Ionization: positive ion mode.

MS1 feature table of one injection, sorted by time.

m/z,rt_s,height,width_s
471.321,996,1.3e1,4
534.491,997,6.0e1,13
597.604,997,3.5e1,6
511.502,997,2.9e1,12
485.482,997,1.8e1,4
186.147,997,1.8e1,4
754.700,997,1.7e1,6
617.567,997,5.7e1,16
702.684,997,4.7e1,4
570.578,997,4.3e1,6
612.526,997,4.3e1,4
506.457,997,4.1e1,10
734.775,997,2.3e1,4
540.537,998,6.9e1,18
635.609,998,5.9e1,6
510.483,998,5.5e1,4
716.703,998,3.8e1,5
642.599,998,4.8e1,4
569.578,998,4.6e1,10
498.489,998,4.2e1,9
495.456,998,2.4e1,4
615.550,999,6.0e1,9
589.541,999,5.7e1,6
692.678,999,5.1e1,6
659.606,999,4.8e1,3
397.315,999,4.6e1,3
535.491,999,4.6e1,8
441.344,999,4.5e1,4
657.592,999,4.1e1,12
353.303,999,3.3e1,5
603.542,1000,5.3e1,9
631.570,1000,5.0e1,6
485.361,1000,3.7e1,11
599.510,1000,3.2e1,4
357.258,1000,2.2e1,5
456.446,1000,1.8e1,5
149.930,1000,1.7e1,17
588.536,1000,7.1e1,5
508.472,1000,5.6e1,11
675.636,1000,4.2e1,3
730.696,1000,3.6e1,4
494.456,1000,3.4e1,6
710.660,1000,3.1e1,6
665.674,1000,3.0e1,4
136.017,1000,2.3e1,11
476.411,1000,1.7e1,4
102.073,1000,1.6e1,4
450.392,1000,1.6e1,7
583.582,1001,5.1e1,4
436.342,1001,5.1e1,4
279.156,1001,4.1e1,3
537.893,1001,1.9e1,5
609.604,1001,7.1e1,21
595.585,1001,6.4e1,8
628.563,1001,5.8e1,8
534.498,1001,5.4e1,12
586.522,1001,4.9e1,4
399.293,1001,3.8e1,4
716.681,1001,3.8e1,5
422.323,1001,3.0e1,7
752.710,1001,1.8e1,4
593.573,1002,7.1e1,9
783.562,1002,5.6e1,4
597.594,1002,4.8e1,6
712.668,1002,3.4e1,10
422.336,1002,2.8e1,5
731.698,1002,2.6e1,2
673.892,1002,1.9e1,5
638.628,1002,7.0e1,6
566.876,1002,4.7e1,19
528.538,1002,3.2e1,9
103.957,1002,2.6e1,8
355.277,1002,2.2e1,6
838.803,1002,1.7e1,5
493.439,1002,1.7e1,5
497.479,1002,1.7e1,3
676.659,1003,7.3e1,10
609.591,1003,6.2e1,4
601.538,1003,4.6e1,6
626.636,1003,4.4e1,2
684.628,1003,4.1e1,5
639.647,1003,3.8e1,4
490.426,1003,2.9e1,6
516.449,1003,2.0e1,6
611.507,1003,1.9e1,4
182.185,1003,1.3e1,5
652.647,1003,7.0e1,8
520.485,1003,4.6e1,3
338.335,1003,3.8e1,6
607.573,1004,6.9e1,5
565.548,1004,6.0e1,5
362.925,1004,5.7e1,18
589.535,1004,5.6e1,6
546.490,1004,5.4e1,8
629.564,1004,4.4e1,6
385.292,1004,2.5e1,6
470.462,1004,2.4e1,9
676.644,1004,6.7e1,6
567.556,1004,5.9e1,5
498.896,1004,4.5e1,6
587.520,1004,4.1e1,6
529.417,1004,3.5e1,5
519.458,1004,2.6e1,7
571.482,1004,2.6e1,6
509.461,1004,2.3e1,6
102.095,1004,2.2e1,6
217.102,1004,1.4e1,4
645.597,1005,5.2e1,17
600.537,1005,4.7e1,3
572.507,1005,4.3e1,10
521.481,1005,4.2e1,10
547.483,1005,3.8e1,5
487.349,1005,3.5e1,4
634.856,1005,2.9e1,4
530.464,1005,2.3e1,7
105.953,1005,1.3e1,6
656.591,1005,6.5e1,9
575.525,1005,4.7e1,11
535.495,1005,4.4e1,4
555.549,1005,3.4e1,5
102.084,1005,2.1e1,4
638.639,1006,6.3e1,4
551.515,1006,5.2e1,8
691.664,1006,4.7e1,3
531.395,1006,3.6e1,5
541.544,1006,2.7e1,3
103.956,1006,2.3e1,4
505.430,1006,2.1e1,4
670.622,1006,5.6e1,7
643.583,1006,5.0e1,8
518.456,1006,3.4e1,12
671.611,1006,3.4e1,9
530.826,1006,2.0e1,6
571.592,1006,1.6e1,4
678.661,1007,6.7e1,4
635.607,1007,6.5e1,4
553.543,1007,5.5e1,10
510.481,1007,5.4e1,5
680.679,1007,4.8e1,6
484.481,1007,3.7e1,4
401.931,1007,3.3e1,10
514.526,1007,2.7e1,2
754.698,1007,2.5e1,3
500.498,1007,2.5e1,6
491.419,1007,1.6e1,5
672.634,1007,6.2e1,6
586.516,1007,5.3e1,6
702.670,1007,4.7e1,8
665.652,1007,3.9e1,4
511.491,1007,3.2e1,11
542.549,1007,3.1e1,6
186.145,1007,2.3e1,6
617.564,1008,6.2e1,16
406.325,1008,5.9e1,4
563.519,1008,5.6e1,14
626.583,1008,5.4e1,6
692.678,1008,5.2e1,6
614.555,1008,5.1e1,3
677.645,1008,4.5e1,5
566.883,1008,4.4e1,7
663.461,1008,2.6e1,3
605.891,1008,2.5e1,12
147.936,1008,2.3e1,5
478.435,1008,1.8e1,6
560.513,1008,6.5e1,7
526.528,1008,6.3e1,9
690.671,1008,6.0e1,18
603.556,1008,5.3e1,8
682.619,1008,4.4e1,4
399.301,1008,3.5e1,7
693.695,1008,2.8e1,5
458.467,1008,1.1e1,4
642.580,1009,6.9e1,4
526.521,1009,6.9e1,12
589.545,1009,6.2e1,5
685.417,1009,3.1e1,7
770.837,1009,2.8e1,5
313.226,1009,2.6e1,3
480.453,1009,2.6e1,6
584.482,1009,2.5e1,11
454.423,1009,1.8e1,5
651.643,1009,6.5e1,3
533.479,1009,3.1e1,7
681.732,1009,1.8e1,3
217.100,1009,1.5e1,6
520.478,1010,6.1e1,9
657.585,1010,5.2e1,5
704.692,1010,4.8e1,4
556.567,1010,4.2e1,4
559.477,1010,3.8e1,5
341.260,1010,2.7e1,9
499.385,1010,1.9e1,9
613.635,1010,1.5e1,4
449.366,1010,1.5e1,6
512.507,1010,5.8e1,19
706.711,1010,4.1e1,4
619.588,1011,7.4e1,9
496.477,1011,5.0e1,12
549.508,1011,4.8e1,14
528.523,1011,4.0e1,2
707.490,1011,2.5e1,4
688.663,1011,6.1e1,21
656.601,1011,5.8e1,3
577.528,1011,5.7e1,3
520.469,1011,4.3e1,7
541.118,1011,3.7e1,4
507.450,1011,2.6e1,2
486.488,1011,1.8e1,7
870.754,1011,1.6e1,5
597.576,1012,4.7e1,5
651.630,1012,4.6e1,4
542.544,1012,3.2e1,3
838.793,1012,1.8e1,9
542.111,1012,1.6e1,3
458.453,1012,1.3e1,3
536.158,1012,6.8e1,4
556.560,1012,4.5e1,6
532.472,1012,4.1e1,7
537.170,1012,3.9e1,3
505.441,1012,2.9e1,3
500.506,1012,2.8e1,11
407.327,1012,2.0e1,4
539.519,1013,5.0e1,4
482.455,1013,3.4e1,6
502.426,1013,2.1e1,4
492.446,1013,3.5e1,3
454.441,1013,2.5e1,3
149.018,1013,1.5e1,3
700.648,1014,5.2e1,8
600.532,1014,4.7e1,3
673.619,1014,4.6e1,3
613.537,1014,3.9e1,6
722.712,1014,3.5e1,5
170.092,1014,1.6e1,11
369.283,1014,1.1e1,4
678.676,1014,6.4e1,4
643.575,1014,5.3e1,7
670.607,1014,5.0e1,16
665.645,1014,4.9e1,6
498.895,1014,4.8e1,5
371.308,1014,3.1e1,3
770.822,1014,3.0e1,4
422.350,1014,2.3e1,4
653.544,1014,2.3e1,6
464.416,1014,2.0e1,11
572.498,1015,5.4e1,7
566.886,1015,4.2e1,4
535.488,1015,3.8e1,5
129.986,1015,3.7e1,48
401.926,1015,2.9e1,7
740.700,1015,2.0e1,3
563.527,1015,5.4e1,5
677.662,1015,4.8e1,9
802.782,1015,2.4e1,5
766.711,1015,1.6e1,4
362.920,1016,6.8e1,7
391.279,1016,5.3e1,8
551.525,1016,5.1e1,6
525.515,1016,5.1e1,10
629.559,1016,5.0e1,13
559.484,1016,4.3e1,11
718.702,1016,4.0e1,4
667.670,1016,3.9e1,4
478.435,1016,2.4e1,7
754.713,1016,2.2e1,5
385.288,1016,2.0e1,6
128.950,1016,1.1e1,4
619.579,1016,7.0e1,15
676.655,1016,6.7e1,9
672.630,1016,6.5e1,4
601.521,1016,5.5e1,3
641.567,1016,3.8e1,8
714.679,1016,3.6e1,6
326.865,1016,2.6e1,4
695.602,1016,2.6e1,5
519.452,1016,2.6e1,4
530.828,1016,1.8e1,6
906.792,1016,1.7e1,4
665.660,1017,4.4e1,6
532.477,1017,4.0e1,7
598.513,1017,3.4e1,5
537.905,1017,1.9e1,5
450.386,1017,1.8e1,4
692.685,1017,6.6e1,7
631.573,1017,6.4e1,13
712.660,1017,4.1e1,11
671.614,1017,4.1e1,6
732.712,1017,3.7e1,7
870.750,1017,1.9e1,4
529.444,1017,1.8e1,4
598.815,1017,1.5e1,5
581.573,1018,7.0e1,23
510.488,1018,6.1e1,9
651.646,1018,5.8e1,8
494.467,1018,4.1e1,8
521.476,1018,3.6e1,4
640.556,1018,3.6e1,4
149.927,1018,2.1e1,8
589.527,1018,6.1e1,12
535.496,1018,4.8e1,6
699.630,1018,3.2e1,4
511.501,1018,3.2e1,7
341.259,1018,2.0e1,3
357.250,1018,1.6e1,5
566.879,1019,4.9e1,6
716.697,1019,3.7e1,5
326.870,1019,2.8e1,5
776.749,1019,2.0e1,7
455.357,1019,1.6e1,5
470.465,1020,2.1e1,3
741.868,1020,2.0e1,5
623.616,1020,7.3e1,7
685.429,1020,4.6e1,9
399.296,1020,4.2e1,8
193.155,1020,3.6e1,2
338.616,1021,7.2e1,2
663.644,1021,5.5e1,4
284.182,1021,4.9e1,3
698.660,1021,4.8e1,7
303.299,1021,4.0e1,3
313.326,1021,4.0e1,4
411.345,1021,3.0e1,4
103.957,1021,2.1e1,8
730.701,1022,4.0e1,10
543.432,1022,2.4e1,3
686.412,1022,2.1e1,6
666.672,1022,6.9e1,7
508.475,1022,6.6e1,19
670.616,1022,6.5e1,7
520.481,1022,6.4e1,17
551.532,1022,6.2e1,4
569.580,1022,5.0e1,7
689.642,1022,4.5e1,4
671.604,1022,4.5e1,4
542.551,1022,4.0e1,5
313.228,1022,2.4e1,6
499.508,1022,1.7e1,3
773.802,1022,1.5e1,3
614.546,1023,7.3e1,15
653.666,1023,4.8e1,7
558.486,1023,4.7e1,6
732.730,1023,4.0e1,7
545.464,1023,3.5e1,5
714.672,1023,3.4e1,3
718.689,1023,6.1e1,5
726.678,1023,4.1e1,6
694.730,1023,3.8e1,4
617.568,1024,7.1e1,7
597.609,1024,5.9e1,7
537.507,1024,5.9e1,8
583.591,1024,5.0e1,6
511.494,1024,3.8e1,4
802.774,1024,3.7e1,5
477.409,1024,1.9e1,10
304.975,1024,1.6e1,2
549.503,1024,6.6e1,12
601.527,1024,6.1e1,5
629.569,1024,6.0e1,20
561.509,1024,5.9e1,23
571.477,1024,4.3e1,6
484.483,1024,4.1e1,13
570.480,1024,3.7e1,5
838.823,1024,3.4e1,9
411.334,1024,3.4e1,7
500.521,1024,2.8e1,4
589.540,1025,7.2e1,13
651.646,1025,6.9e1,6
629.557,1025,5.8e1,6
587.528,1025,5.7e1,5
561.502,1025,5.6e1,5
728.682,1025,5.2e1,4
521.480,1025,4.4e1,5
507.451,1025,3.4e1,6
750.729,1025,2.9e1,6
462.840,1025,2.1e1,5
243.940,1025,1.7e1,8
614.539,1025,7.2e1,6
661.628,1025,7.1e1,23
575.516,1025,7.0e1,15
720.709,1025,6.0e1,11
684.631,1025,5.9e1,9
547.489,1025,5.4e1,22
480.447,1025,4.7e1,4
740.679,1025,3.9e1,5
504.442,1025,2.9e1,7
385.290,1025,2.8e1,10
391.285,1025,2.6e1,9
472.482,1025,1.7e1,8
546.490,1026,6.3e1,20
587.516,1026,5.4e1,6
693.669,1026,4.8e1,4
691.672,1026,4.6e1,13
519.453,1026,3.8e1,13
170.097,1026,1.7e1,2
657.590,1026,6.3e1,13
523.491,1026,6.0e1,22
682.628,1026,5.8e1,2
698.653,1026,5.3e1,5
687.640,1026,5.0e1,11
679.688,1026,4.7e1,7
